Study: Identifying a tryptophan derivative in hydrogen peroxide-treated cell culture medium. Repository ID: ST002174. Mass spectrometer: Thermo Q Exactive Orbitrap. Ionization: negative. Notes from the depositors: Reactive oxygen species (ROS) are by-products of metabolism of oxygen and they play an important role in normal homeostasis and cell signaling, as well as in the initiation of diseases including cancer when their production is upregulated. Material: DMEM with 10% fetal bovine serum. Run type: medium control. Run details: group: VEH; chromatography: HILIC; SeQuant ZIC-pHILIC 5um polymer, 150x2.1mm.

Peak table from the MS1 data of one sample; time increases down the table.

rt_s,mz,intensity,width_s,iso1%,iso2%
625,116.024,8.2e4,10,-,-
625,159.067,8.0e4,11,-,-
625,147.067,7.9e4,10,-,-
625,171.067,7.6e4,10,-,-
625,175.062,5.7e4,6,-,-
625,110.925,5.4e4,30,-,-
625,346.891,5.2e4,18,-,-
625,117.020,5.2e4,10,-,-
625,158.046,3.6e4,8,-,-
625,89.014,2.9e4,5,-,-
625,106.021,2.6e4,25,-,-
625,201.077,2.3e4,31,-,-
625,119.035,2.3e4,10,-,-
625,331.480,2.1e4,9,-,-
627,211.001,8.3e4,13,-,-
627,127.942,4.1e4,14,-,-
627,112.922,4.0e4,30,-,-
628,299.025,1.8e5,13,-,-
628,123.948,1.3e5,13,-,-
628,125.945,1.2e5,14,-,-
628,128.900,7.6e4,30,-,-
628,108.919,6.4e4,16,-,-
628,462.990,6.3e4,10,-,-
628,298.028,4.7e4,13,-,-
628,464.987,4.6e4,11,-,-
628,91.966,4.4e4,16,-,-
628,299.986,4.4e4,8,-,-
628,460.993,4.3e4,10,-,-
628,329.483,4.1e4,14,-,-
628,330.482,3.9e4,8,-,-
628,178.949,3.5e4,13,-,-
628,252.973,3.4e4,10,-,-
628,95.985,3.2e4,27,-,-
628,409.987,3.1e4,13,-,-
628,110.916,3.1e4,11,-,-
628,176.952,2.6e4,11,-,-
628,70.956,2.6e4,14,-,-
630,144.969,2.0e5,14,-,-
630,248.979,1.4e5,10,-,-
630,301.983,1.0e5,8,-,-
630,246.982,9.5e4,10,-,-
630,250.976,9.0e4,12,-,-
630,98.947,8.5e4,15,-,-
630,106.922,7.6e4,14,-,-
630,303.980,7.3e4,10,-,-
630,100.970,7.0e4,28,-,-
630,199.970,5.6e4,13,-,-
630,221.047,4.7e4,10,-,-
630,305.977,4.6e4,8,-,-
630,354.986,4.5e4,11,-,-
630,157.050,3.9e4,25,-,-
630,356.983,3.7e4,16,-,-
630,407.990,3.4e4,12,-,-
630,177.040,3.4e4,18,-,-
630,131.070,2.9e4,48,-,-
630,328.485,2.9e4,15,-,-
630,377.002,2.5e4,11,-,-
630,466.984,2.3e4,11,-,-
630,358.980,2.1e4,13,-,-
632,243.027,1.3e5,13,-,-
632,87.008,1.1e5,25,-,-
632,126.903,1.1e5,30,-,-
632,319.006,6.5e4,10,-,-
632,196.064,3.1e4,13,-,-
632,110.024,3.0e4,21,-,-
632,382.033,2.8e4,8,-,-
632,361.007,2.7e4,8,-,-
632,127.014,2.6e4,27,-,-
632,80.974,2.4e4,13,-,-
632,110.984,2.1e4,15,-,-
633,131.034,1.7e5,17,-,-
633,158.039,1.3e5,10,-,-
633,98.948,9.3e4,8,-,-
633,68.995,9.0e4,17,-,-
633,291.984,6.8e4,10,-,-
633,142.050,6.2e4,27,-,-
633,195.002,5.8e4,8,-,-
633,90.027,5.1e4,51,-,-
633,102.019,4.9e4,17,-,-
633,181.028,4.4e4,10,-,-
633,303.622,4.4e4,7,-,-
633,347.053,4.3e4,13,-,-
633,283.030,3.7e4,13,-,-
633,229.025,2.7e4,37,-,-
633,214.048,2.7e4,12,-,-
633,92.033,2.3e4,23,-,-
635,350.031,1.4e5,12,-,-
635,98.983,1.1e5,32,-,-
635,352.028,1.0e5,12,-,-
635,275.054,7.4e4,17,-,-
635,347.075,5.1e4,12,-,-
635,277.051,3.8e4,15,-,-
635,282.065,3.5e4,10,-,-
635,204.033,3.5e4,8,-,-
635,294.161,3.0e4,10,-,-
635,204.030,2.4e4,8,-,-
635,185.081,2.2e4,27,-,-
636,165.040,1.5e5,10,-,-
636,312.132,9.5e4,12,-,-
636,116.034,8.4e4,20,-,-
636,308.112,6.1e4,14,-,-
636,80.916,5.7e4,34,-,-
636,137.023,5.4e4,36,-,-
636,607.135,5.2e4,8,-,-
636,242.148,4.4e4,10,-,-
636,217.087,4.0e4,10,-,-
636,92.959,3.9e4,33,-,-
636,806.281,3.8e4,12,-,-
636,260.980,3.7e4,10,-,-
636,97.021,3.7e4,18,-,-
636,603.160,3.3e4,10,-,-
636,242.010,3.1e4,10,-,-
636,171.065,3.0e4,20,-,-
636,235.112,2.9e4,17,-,-
636,208.040,2.8e4,8,-,-
636,461.768,2.6e4,15,-,-
636,216.971,2.6e4,14,-,-
636,243.077,2.3e4,8,-,-
636,293.977,2.2e4,8,-,-
638,78.958,1.5e5,8,-,-
638,174.826,1.4e5,14,18,83
638,136.862,1.3e5,43,-,-
638,698.081,1.2e5,10,26,29
638,167.836,1.2e5,7,-,-
638,169.833,1.1e5,7,-,-
638,152.871,8.3e4,8,-,-
638,162.838,7.3e4,10,-,-
638,160.841,7.3e4,12,-,-
638,367.106,6.0e4,10,-,-
638,78.918,4.2e4,36,-,-
638,258.982,4.0e4,7,-,-
638,154.868,4.0e4,10,-,-
638,118.951,3.8e4,8,-,-
638,322.095,3.3e4,10,-,-
638,144.066,3.1e4,25,-,-
638,132.029,3.1e4,15,-,-
638,217.071,3.1e4,13,-,-
638,120.065,3.0e4,13,-,-
638,576.032,2.9e4,10,-,-
638,383.101,2.9e4,7,-,-
638,138.859,2.8e4,20,-,-
638,176.056,2.7e4,12,-,-
638,174.985,2.5e4,22,-,-
638,97.973,2.5e4,25,-,-
638,89.038,2.4e4,39,-,-
638,173.082,2.4e4,24,-,-
638,170.045,2.3e4,7,-,-
640,181.026,1.8e5,12,-,-
640,152.995,1.6e5,12,-,-
640,134.865,1.4e5,49,-,-
640,168.042,1.3e5,19,-,-
640,241.072,1.3e5,12,-,-
640,197.807,1.2e5,10,-,-
640,195.810,1.1e5,8,-,-
640,428.110,1.1e5,12,-,-
640,194.045,9.5e4,10,-,-
640,575.200,8.5e4,9,-,-
640,513.200,8.5e4,10,-,-
640,156.024,7.2e4,12,-,-
640,157.051,7.1e4,9,-,-
640,134.035,7.1e4,24,-,-
640,228.965,6.2e4,8,-,-
640,136.891,6.0e4,14,-,-
640,199.804,5.9e4,10,-,-
640,157.086,5.4e4,62,-,-
640,302.101,5.1e4,12,-,-
640,127.039,5.0e4,94,-,-
640,317.112,4.8e4,13,-,-
640,203.055,3.5e4,15,-,-
640,300.086,3.3e4,9,-,-
640,151.016,3.1e4,12,-,-
640,140.071,3.1e4,20,-,-
640,436.159,3.0e4,14,-,-
640,204.089,2.9e4,9,-,-
640,118.120,2.9e4,8,-,-
640,158.081,2.8e4,34,-,-
640,274.177,2.8e4,12,-,-
640,135.894,2.7e4,15,-,-
640,166.038,2.5e4,10,-,-
640,165.077,2.5e4,36,-,-
640,136.039,2.4e4,27,-,-
640,190.014,2.2e4,25,-,-
642,118.026,1.8e5,12,-,-
642,245.095,1.2e5,8,-,-
642,317.991,7.9e4,9,-,-
642,167.011,7.4e4,12,-,-
642,306.100,7.4e4,10,-,-
642,176.009,7.2e4,15,-,-
642,170.964,7.1e4,9,-,-
642,175.060,5.8e4,32,-,-
642,155.070,3.9e4,46,-,-
642,340.078,3.4e4,14,-,-
642,100.039,3.1e4,221,-,-
642,182.058,3.0e4,10,-,-
642,360.070,2.5e4,14,-,-
642,316.116,2.5e4,12,-,-
642,191.974,2.4e4,7,-,-
642,127.075,2.1e4,23,-,-
643,540.055,2.0e5,14,15,-
643,192.988,1.2e5,12,-,-
